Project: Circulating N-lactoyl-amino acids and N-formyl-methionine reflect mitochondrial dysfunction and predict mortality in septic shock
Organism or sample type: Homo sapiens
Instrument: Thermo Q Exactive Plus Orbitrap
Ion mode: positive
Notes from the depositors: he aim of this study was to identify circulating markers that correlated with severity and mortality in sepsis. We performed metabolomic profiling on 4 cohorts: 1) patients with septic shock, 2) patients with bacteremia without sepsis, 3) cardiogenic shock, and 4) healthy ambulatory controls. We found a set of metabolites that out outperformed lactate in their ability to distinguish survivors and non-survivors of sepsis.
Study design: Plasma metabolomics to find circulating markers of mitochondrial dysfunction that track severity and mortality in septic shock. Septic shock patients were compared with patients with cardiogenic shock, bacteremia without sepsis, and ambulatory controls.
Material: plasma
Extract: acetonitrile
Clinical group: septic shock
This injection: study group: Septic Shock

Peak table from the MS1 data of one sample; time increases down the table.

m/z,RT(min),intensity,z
145.108,8.21,9.5e4,-
293.218,8.21,9.2e4,-
141.139,8.21,7.5e4,-
82.065,8.21,7.4e4,-
100.076,8.23,3.8e5,1
144.138,8.23,2.1e5,-
147.107,8.23,1.9e5,-
85.065,8.23,1.6e5,-
133.092,8.23,9.6e4,-
175.197,8.23,9.1e4,-
260.197,8.25,3.9e5,1
357.249,8.25,2.6e5,1
147.118,8.25,1.5e5,-
116.074,8.27,9.4e4,-
112.076,8.27,8.4e4,-
206.133,8.27,7.4e4,-
179.128,8.29,3.6e5,2
124.087,8.29,1.7e5,-
144.982,8.29,1.2e5,-
492.114,8.29,1.0e5,-
273.080,8.29,7.9e4,-
130.092,8.29,7.3e4,-
144.102,8.31,3.1e5,-
514.096,8.31,1.0e5,-
116.067,8.33,9.3e4,-
126.091,8.37,9.9e4,-
143.118,8.39,8.2e4,-
133.092,8.39,6.8e4,-
75.055,8.44,4.0e5,-
191.114,8.44,2.6e5,-
163.108,8.46,1.2e5,-
133.093,8.46,6.8e4,-
116.067,8.46,6.8e4,-
158.922,8.48,9.7e4,-
130.123,8.57,9.3e4,-
128.953,8.59,5.7e5,-
164.930,8.59,3.3e5,-
176.141,8.59,7.1e4,-
114.091,8.61,4.8e5,-
298.187,8.78,4.6e5,-
299.191,8.84,6.4e4,-
99.067,8.91,6.6e4,-
122.081,8.97,9.8e5,-
147.076,8.97,7.5e5,-
347.012,8.97,2.9e5,-
344.014,8.97,1.6e5,-
443.986,8.97,1.2e5,-
383.965,8.97,1.1e5,1
368.994,8.97,8.1e4,-
389.973,8.99,3.2e5,-
159.149,9.06,3.0e5,1
487.950,9.14,1.2e5,1
302.019,9.17,1.1e5,1
324.001,9.19,7.3e4,-
235.092,9.25,7.5e5,1
147.076,9.25,7.2e5,-
142.948,9.25,5.7e5,-
331.054,9.25,2.3e5,-
465.968,9.25,1.7e5,1
405.947,9.25,9.1e4,-
367.991,9.27,7.1e5,-
142.948,9.53,6.1e5,-
128.953,9.75,5.6e5,-
88.076,9.83,7.4e5,-
142.948,10.03,6.9e5,-
156.077,10.16,6.8e5,-
315.071,10.23,6.5e4,-
122.081,10.25,9.3e5,-
142.948,10.25,6.8e5,-
156.077,10.25,6.8e5,-
128.953,10.25,6.2e5,-
88.076,10.29,7.1e5,-
339.038,10.29,9.5e4,-
156.077,10.49,5.7e5,-
133.097,10.60,6.9e5,-
142.948,10.60,6.8e5,-
156.077,10.60,5.8e5,-
144.927,10.69,1.9e5,-
88.076,10.77,7.2e5,-
142.948,10.93,6.6e5,-
156.077,10.93,4.8e5,-
242.907,10.93,7.0e4,-
220.925,10.95,2.8e5,-
142.948,11.12,6.7e5,-
142.948,11.26,6.6e5,-
88.076,11.43,7.5e5,-
133.097,11.43,4.8e5,-
122.081,11.52,8.1e5,-
88.076,11.52,7.4e5,-
142.948,11.52,6.4e5,-
80.049,11.69,3.7e5,-
142.948,11.78,6.0e5,-
156.077,11.78,3.8e5,-
88.076,11.82,7.7e5,-
122.081,11.87,7.6e5,-
300.892,11.87,8.2e4,-
142.948,11.98,5.5e5,-
89.035,12.00,9.0e4,-
88.076,12.17,7.6e5,-
142.948,12.17,5.1e5,-
